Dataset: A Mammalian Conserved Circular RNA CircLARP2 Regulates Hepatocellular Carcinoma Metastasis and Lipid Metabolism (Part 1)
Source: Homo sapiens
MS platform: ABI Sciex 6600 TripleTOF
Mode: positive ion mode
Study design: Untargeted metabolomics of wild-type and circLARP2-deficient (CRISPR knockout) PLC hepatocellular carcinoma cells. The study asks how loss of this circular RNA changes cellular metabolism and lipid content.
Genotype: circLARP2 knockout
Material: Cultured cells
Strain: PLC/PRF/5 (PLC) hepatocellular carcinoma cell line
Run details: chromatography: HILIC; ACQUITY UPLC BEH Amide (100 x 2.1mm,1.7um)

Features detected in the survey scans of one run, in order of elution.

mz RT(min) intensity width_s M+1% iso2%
968.8623 17.77 1.4e7 4 79 -
679.5646 17.77 1.0e7 4 51 -
846.7894 17.77 9.4e6 4 60 -
615.5690 17.77 4.6e6 6 48 -
924.8357 17.77 4.4e6 6 66 -
538.4899 17.77 4.2e6 9 - -
870.7980 17.77 2.8e6 4 - -
695.5749 17.77 2.5e6 3 - -
896.8783 17.77 2.4e6 3 - -
573.4870 17.77 2.2e6 10 - -
1324.1832 17.79 1.3e7 3 118 65
591.5668 17.79 1.0e7 4 42 -
820.7736 17.79 6.8e6 4 59 -
383.3663 17.79 6.4e6 3 - -
872.8050 17.79 5.6e6 5 - -
898.8202 17.79 4.0e6 9 - -
615.5341 17.79 3.6e6 5 - -
950.8511 17.79 2.8e6 3 - -
338.3410 17.79 2.5e6 9 - -
391.2836 17.79 2.0e6 3 - -
912.8354 17.80 2.1e7 13 68 26
696.6611 17.80 5.6e6 9 - -
951.7748 17.80 4.0e6 4 71 -
870.8613 17.80 2.2e6 4 - -
935.8017 17.81 2.5e7 11 - -
613.5543 17.81 1.2e7 5 36 -
218.1979 17.81 3.8e6 5 - -
262.2603 17.81 3.1e6 5 - -
367.3349 17.81 3.0e6 5 - -
203.1790 17.82 2.3e7 6 - -
1302.2047 17.82 1.2e7 5 116 58
205.1946 17.82 1.0e7 4 - -
1014.9401 17.82 4.2e6 10 - -
386.3775 17.82 3.4e6 4 - -
275.2725 17.82 2.5e6 4 - -
269.2104 17.82 2.4e6 11 - -
383.3299 17.82 2.2e6 6 - -
273.2570 17.83 2.6e7 6 23 -
229.1945 17.83 2.5e7 6 18 -
201.1633 17.83 2.2e7 6 14 -
233.2258 17.83 2.1e7 6 21 -
960.8852 17.83 1.4e7 10 - -
651.6057 17.83 9.9e6 6 54 -
299.2725 17.83 8.5e6 6 - -
327.3037 17.83 6.9e6 5 - -
255.2100 17.83 6.6e6 5 - -
207.2101 17.83 5.4e6 4 - -
381.3503 17.83 5.0e6 5 - -
217.9450 17.83 3.4e6 35 - -
247.2414 17.84 2.0e7 6 27 -
217.1946 17.84 1.7e7 6 - -
219.2102 17.84 1.6e7 6 - -
313.2879 17.84 1.4e7 6 30 -
261.2570 17.84 1.3e7 5 - -
245.2258 17.84 1.1e7 6 - -
221.2259 17.84 7.6e6 6 - -
285.2569 17.84 7.6e6 6 32 -
737.6938 17.84 6.5e6 6 57 -
235.2414 17.84 5.8e6 6 - -
935.8708 17.84 5.7e6 8 - -
895.8067 17.84 5.4e6 11 - -
231.2101 17.84 5.1e6 6 - -
914.8272 17.84 5.1e6 5 - -
271.2413 17.84 4.7e6 6 - -
241.1943 17.84 3.6e6 5 - -
575.5387 17.85 1.3e7 8 41 -
642.6168 17.85 1.2e7 6 44 -
1276.1894 17.85 5.3e6 7 119 69
888.8068 17.85 5.2e6 3 - -
922.8271 17.85 5.1e6 6 - -
1045.9653 17.85 3.5e6 4 - -
249.2570 17.85 3.2e6 8 - -
848.8051 17.86 2.2e7 10 56 24
578.5585 17.86 4.0e6 6 - -
805.7618 17.86 3.3e6 8 - -
1015.9436 17.86 3.2e6 10 - -
604.5666 17.86 2.4e6 9 - -
822.7893 17.87 2.5e7 6 60 -
523.5071 17.87 2.4e7 5 47 -
1268.2040 17.87 1.2e7 5 43 -
899.7438 17.87 4.7e6 8 - -
831.7780 17.87 4.4e6 6 - -
341.3042 17.87 3.4e6 9 - -
934.8672 17.88 2.7e7 8 - -
694.6480 17.88 2.0e7 7 51 -
1345.2477 17.88 1.5e7 6 78 39
1267.2007 17.88 8.9e6 4 - -
639.5698 17.88 7.8e6 6 - -
921.8226 17.88 6.6e6 6 - -
796.7729 17.88 5.0e6 7 - -
963.9122 17.88 3.8e6 7 - -
949.8957 17.88 3.7e6 9 - -
614.5574 17.88 2.7e6 4 - -
657.5801 17.90 2.8e7 6 45 -
938.8509 17.90 1.9e7 12 63 -
720.6637 17.90 1.6e7 5 54 19
988.9232 17.90 7.9e6 8 65 -
896.8128 17.90 5.3e6 8 - -
699.6028 17.90 4.9e6 7 - -
630.6169 17.90 3.4e6 4 - -
822.7503 17.90 3.3e6 6 - -
857.7536 17.91 8.4e6 6 59 -
925.7604 17.91 6.0e6 10 48 -
824.7978 17.91 4.8e6 7 - -
1333.2477 17.92 7.8e6 4 94 36
961.8172 17.92 7.2e6 4 - -
725.6184 17.92 3.9e6 2 - -
601.5536 17.92 3.5e6 5 - -
808.7729 17.93 1.5e7 4 53 -
865.7606 17.93 1.4e7 4 61 -
936.8005 17.93 1.0e7 10 46 -
1307.2314 17.93 6.9e6 3 118 52
891.7761 17.93 5.1e6 4 - -
683.5953 17.93 3.6e6 5 - -
1011.9095 17.93 2.9e6 4 - -
926.8519 17.93 2.9e6 9 59 -
987.8332 17.93 2.7e6 3 - -
629.5489 17.94 2.4e7 9 42 -
839.7447 17.94 1.5e7 3 51 -
751.6339 17.94 1.3e7 3 62 -
240.2679 17.94 1.1e7 5 19 -
900.8368 17.94 7.1e6 5 - -
301.2882 17.94 6.7e6 12 - -
778.6540 17.94 5.2e6 2 - -
266.2836 17.94 4.2e6 5 - -
1033.9656 17.94 3.7e6 3 82 -
651.5329 17.94 3.2e6 9 - -
1006.8775 17.94 3.1e6 4 - -
381.3507 17.94 2.6e6 6 - -
593.5488 17.95 2.3e7 7 42 12
772.6951 17.95 2.1e7 5 61 21
923.8002 17.95 1.9e7 4 61 18
1008.8926 17.95 1.3e7 8 77 -
893.7907 17.95 1.2e7 8 - -
897.7840 17.95 1.1e7 4 60 -
949.8152 17.95 1.0e7 4 69 -
1034.9073 17.95 9.9e6 7 74 48
687.6028 17.95 7.1e6 4 65 -
777.6500 17.95 6.2e6 4 - -
1060.9246 17.95 4.3e6 9 60 -
939.7751 17.95 3.0e6 4 - -
917.7896 17.95 2.3e6 3 - -
665.5865 17.95 2.3e6 6 - -
705.5799 17.95 2.2e6 4 - -
964.8664 17.96 1.1e7 6 58 -
970.8771 17.96 2.5e7 8 77 -
617.5489 17.96 2.0e7 8 50 -
871.8097 17.96 1.5e7 7 56 -
565.5181 17.96 1.0e7 12 45 -
883.7500 17.96 7.7e6 5 - -
671.5961 17.96 3.8e6 6 - -
1713.5740 17.96 2.8e6 4 - -
307.2986 17.96 2.5e6 6 - -
664.4551 17.96 2.3e6 9 - -
952.8668 17.96 2.3e6 3 - -
798.7099 17.98 2.8e7 5 65 -
617.5845 17.98 2.0e7 8 - -
917.8712 17.98 9.7e6 8 - -
682.6483 17.98 8.4e6 8 53 -
510.4949 17.98 4.7e6 5 - -
1707.6082 17.98 4.5e6 3 140 88
907.8870 17.98 4.5e6 5 - -
933.9032 17.98 4.3e6 3 - -
947.9217 17.98 4.1e6 7 - -
1348.2664 17.98 3.6e6 5 - -
963.8558 17.98 3.4e6 3 - -
1002.9395 17.98 2.3e6 4 - -
1655.5780 17.99 1.4e7 4 109 73
1681.5915 17.99 1.1e7 4 109 77
803.6664 17.99 3.7e6 6 - -
371.3685 17.99 2.0e6 4 - -
1629.5618 18.00 7.5e6 4 148 69
1712.5739 18.00 2.6e6 4 - -
991.8854 18.00 2.2e6 6 - -
535.5073 18.01 2.1e7 7 33 -
916.8687 18.01 1.4e7 9 - -
509.4919 18.01 1.3e7 5 - -
920.8990 18.01 9.0e6 4 81 -
523.4710 18.01 7.5e6 10 - -
1660.5312 18.01 6.4e6 5 131 73
1686.5487 18.01 5.2e6 5 122 62
936.8400 18.01 2.2e6 4 - -
628.5362 18.01 2.0e6 9 - -
615.5696 18.03 2.5e7 5 39 -
695.5740 18.03 1.2e7 4 66 -
994.8559 18.03 1.1e7 5 98 -
857.7334 18.03 1.1e7 5 53 -
874.8214 18.03 9.5e6 12 72 -
894.7930 18.03 7.5e6 8 - -
655.5642 18.03 7.2e6 11 50 -
643.5645 18.03 5.0e6 11 59 -
831.7178 18.03 4.5e6 4 46 -
894.8812 18.03 4.4e6 5 - -
996.8930 18.03 4.2e6 7 84 80
1634.5154 18.03 3.8e6 4 143 -
873.8154 18.03 3.4e6 8 - -
898.8935 18.03 2.5e6 3 - -
824.7260 18.03 2.4e6 3 - -
679.5641 18.04 4.4e6 4 61 -
915.8550 18.05 1.8e7 13 - -
